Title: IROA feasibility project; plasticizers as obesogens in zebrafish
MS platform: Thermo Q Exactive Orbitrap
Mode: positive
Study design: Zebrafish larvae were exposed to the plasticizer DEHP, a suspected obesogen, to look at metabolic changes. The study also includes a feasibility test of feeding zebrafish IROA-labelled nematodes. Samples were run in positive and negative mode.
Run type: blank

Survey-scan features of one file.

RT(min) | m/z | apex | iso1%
9.44 | 171.138 | 3.0e4 | -
9.45 | 83.536 | 8.1e4 | -
9.45 | 109.042 | 6.1e4 | -
9.45 | 146.499 | 2.4e4 | -
9.45 | 267.120 | 2.6e4 | -
9.45 | 91.542 | 2.2e4 | -
9.46 | 73.532 | 7.0e4 | -
9.46 | 90.506 | 6.6e4 | -
9.46 | 101.926 | 1.8e4 | -
9.46 | 385.297 | 1.7e4 | -
9.46 | 134.991 | 1.7e4 | -
9.47 | 118.047 | 1.9e4 | -
9.47 | 90.503 | 9.0e4 | -
9.47 | 106.539 | 2.7e4 | -
9.48 | 73.532 | 7.4e4 | -
9.48 | 389.251 | 6.9e4 | 19
9.48 | 130.522 | 5.3e4 | -
9.48 | 183.101 | 2.7e4 | -
9.48 | 81.541 | 1.7e4 | -
9.48 | 345.226 | 1.1e5 | 19
9.48 | 212.604 | 3.4e4 | -
9.48 | 203.111 | 2.4e4 | -
9.48 | 198.149 | 1.6e4 | -
9.48 | 384.295 | 7.9e4 | -
9.48 | 367.269 | 6.1e4 | -
9.48 | 155.059 | 4.0e4 | -
9.48 | 99.557 | 2.5e4 | -
9.48 | 216.159 | 2.4e4 | -
9.48 | 99.080 | 2.1e4 | -
9.48 | 367.209 | 2.0e4 | -
9.48 | 106.992 | 2.0e4 | -
9.48 | 101.509 | 2.0e4 | -
9.49 | 105.531 | 1.6e4 | -
9.49 | 126.005 | 1.8e4 | -
9.50 | 90.549 | 8.0e4 | -
9.50 | 239.125 | 6.7e4 | 15
9.50 | 186.019 | 7.5e4 | -
9.50 | 441.244 | 2.8e4 | -
9.50 | 175.057 | 2.6e4 | -
9.50 | 309.205 | 1.7e4 | -
9.50 | 211.095 | 1.6e4 | -
9.51 | 83.517 | 8.0e4 | -
9.52 | 184.115 | 8.4e4 | -
9.52 | 177.113 | 1.8e4 | -
9.52 | 327.216 | 5.7e4 | -
9.53 | 140.054 | 1.9e4 | -
9.53 | 102.061 | 1.0e5 | -
9.53 | 291.195 | 2.5e4 | -
9.53 | 175.090 | 1.7e4 | -
9.53 | 277.141 | 2.2e4 | -
9.53 | 100.014 | 2.0e4 | -
9.53 | 255.158 | 1.7e4 | -
9.53 | 167.070 | 1.6e4 | -
9.54 | 141.091 | 7.9e4 | -
9.54 | 82.519 | 2.9e4 | -
9.54 | 167.106 | 2.6e4 | -
9.54 | 139.111 | 2.1e4 | -
9.55 | 83.517 | 8.0e4 | -
9.55 | 214.122 | 5.0e4 | 25
9.55 | 130.492 | 3.2e4 | -
9.55 | 81.015 | 2.0e4 | -
9.55 | 90.055 | 1.8e4 | -
9.55 | 102.006 | 9.7e4 | -
9.55 | 99.014 | 7.4e4 | -
9.55 | 157.122 | 2.4e4 | -
9.56 | 81.014 | 2.5e4 | -
9.56 | 221.115 | 2.1e4 | -
9.56 | 112.038 | 1.6e4 | -
9.56 | 181.122 | 2.7e4 | -
9.56 | 207.124 | 2.5e4 | -
9.57 | 102.062 | 9.0e4 | -
9.57 | 83.517 | 7.9e4 | -
9.58 | 184.486 | 1.9e4 | -
9.59 | 99.559 | 1.6e4 | -
9.59 | 130.159 | 5.1e4 | -
9.59 | 227.128 | 2.2e4 | -
9.60 | 184.123 | 5.3e4 | -
9.60 | 90.507 | 7.6e4 | -
9.61 | 240.193 | 9.4e4 | 15
9.61 | 174.185 | 1.2e5 | 13
9.61 | 129.052 | 1.8e4 | -
9.62 | 102.060 | 9.4e4 | -
9.62 | 83.517 | 7.7e4 | -
9.62 | 179.106 | 3.6e4 | -
9.63 | 205.083 | 3.2e4 | -
9.63 | 90.504 | 8.7e4 | -
9.63 | 73.532 | 7.2e4 | -
9.63 | 141.071 | 5.4e4 | -
9.63 | 77.999 | 4.6e4 | -
9.63 | 102.509 | 3.9e4 | -
9.63 | 195.100 | 1.7e4 | -
9.63 | 197.117 | 1.7e4 | -
9.63 | 123.080 | 4.2e4 | -
9.63 | 126.005 | 2.3e4 | -
9.64 | 83.517 | 7.8e4 | -
9.64 | 223.169 | 2.3e4 | -
9.64 | 89.008 | 1.6e4 | -
9.65 | 90.549 | 8.4e4 | -
9.65 | 367.209 | 2.0e4 | -
9.66 | 345.227 | 4.9e4 | 19
9.67 | 161.096 | 9.6e4 | 13
9.68 | 152.036 | 1.6e4 | -
9.69 | 293.135 | 2.2e4 | -
9.69 | 101.927 | 1.8e4 | -
9.70 | 83.517 | 8.1e4 | -
9.70 | 91.505 | 3.4e4 | -
9.70 | 165.054 | 2.4e4 | -
9.70 | 137.096 | 2.3e4 | -
9.70 | 169.086 | 1.8e4 | -
9.70 | 147.062 | 1.2e5 | -
9.70 | 143.106 | 5.4e4 | -
9.70 | 99.505 | 2.3e4 | -
9.70 | 221.115 | 2.0e4 | -
9.71 | 214.122 | 6.0e4 | -
9.71 | 147.564 | 3.3e4 | -
9.71 | 198.128 | 3.3e4 | -
9.71 | 295.151 | 3.2e4 | -
9.71 | 183.066 | 2.7e4 | -
9.71 | 269.136 | 1.9e4 | -
9.71 | 90.507 | 6.2e4 | -
9.72 | 125.096 | 4.8e4 | -
9.72 | 250.200 | 4.0e4 | -
9.72 | 157.122 | 2.9e4 | -
9.72 | 293.171 | 2.4e4 | -
9.72 | 115.016 | 2.2e4 | -
9.73 | 255.156 | 1.3e5 | 14
9.73 | 156.067 | 1.8e4 | -
9.73 | 155.106 | 1.1e5 | -
9.73 | 176.107 | 6.9e4 | -
9.73 | 135.554 | 4.1e4 | -
9.73 | 110.009 | 2.5e4 | -
9.73 | 114.558 | 2.3e4 | -
9.73 | 132.531 | 1.9e4 | -
9.74 | 73.532 | 7.5e4 | -
9.74 | 83.517 | 7.3e4 | -
9.74 | 253.141 | 2.3e4 | -
9.75 | 252.090 | 1.8e4 | -
9.75 | 111.080 | 2.0e4 | -
9.76 | 109.022 | 9.8e4 | -
9.76 | 167.106 | 2.1e4 | -
9.76 | 97.534 | 5.2e4 | -
9.77 | 251.162 | 3.4e4 | -
9.77 | 149.059 | 6.9e4 | -
9.77 | 211.169 | 1.9e4 | -
9.78 | 211.097 | 7.2e4 | -
9.78 | 103.061 | 2.8e4 | -
9.80 | 99.557 | 2.2e4 | -
9.80 | 90.548 | 8.5e4 | -
9.80 | 83.517 | 7.3e4 | -
9.80 | 99.506 | 1.8e4 | -
9.81 | 73.532 | 6.3e4 | -
9.81 | 215.127 | 3.4e4 | -
9.81 | 193.131 | 1.7e4 | -
9.81 | 197.117 | 5.0e4 | -
9.81 | 293.135 | 2.1e4 | -
9.81 | 279.157 | 1.8e4 | -
9.82 | 102.062 | 8.8e4 | -
9.82 | 81.014 | 2.8e4 | -
9.82 | 295.151 | 2.2e4 | -
9.82 | 132.531 | 1.8e4 | -
9.82 | 98.515 | 1.7e4 | -
9.82 | 114.026 | 1.7e4 | -
9.84 | 109.101 | 8.2e4 | 8
9.84 | 90.506 | 7.8e4 | -
9.84 | 90.507 | 6.5e4 | -
9.84 | 91.505 | 2.5e4 | -
9.84 | 113.059 | 1.7e4 | -
9.84 | 140.010 | 2.5e4 | -
9.84 | 177.113 | 1.9e4 | -
9.84 | 77.999 | 4.1e4 | -
9.84 | 81.014 | 2.1e4 | -
9.84 | 81.502 | 1.8e4 | -
9.85 | 173.117 | 7.0e4 | -
9.85 | 83.517 | 6.9e4 | -
9.86 | 90.518 | 4.6e4 | -
9.86 | 150.559 | 3.3e4 | -
9.86 | 225.110 | 1.9e4 | -
9.87 | 203.127 | 1.4e5 | 15
9.87 | 162.067 | 1.0e5 | 21
9.87 | 139.111 | 5.1e4 | -
9.87 | 112.520 | 3.1e4 | -
9.87 | 186.120 | 1.9e4 | -
9.87 | 105.021 | 1.7e4 | -
9.88 | 90.550 | 7.1e4 | -
9.88 | 100.014 | 2.1e4 | -
9.88 | 101.926 | 1.7e4 | -
9.88 | 90.436 | 1.7e4 | -
9.88 | 90.506 | 6.4e4 | -
9.88 | 111.519 | 3.6e4 | -
9.88 | 129.052 | 1.8e4 | -
9.88 | 169.086 | 1.8e4 | -
9.89 | 327.216 | 6.8e4 | -
9.89 | 155.077 | 2.2e4 | -
9.89 | 153.054 | 1.6e4 | -
9.89 | 171.138 | 8.1e4 | -
9.89 | 153.127 | 5.9e4 | -
9.92 | 99.014 | 6.9e4 | -
9.92 | 83.517 | 7.3e4 | -
9.92 | 251.162 | 3.6e4 | -
9.92 | 211.169 | 1.9e4 | -
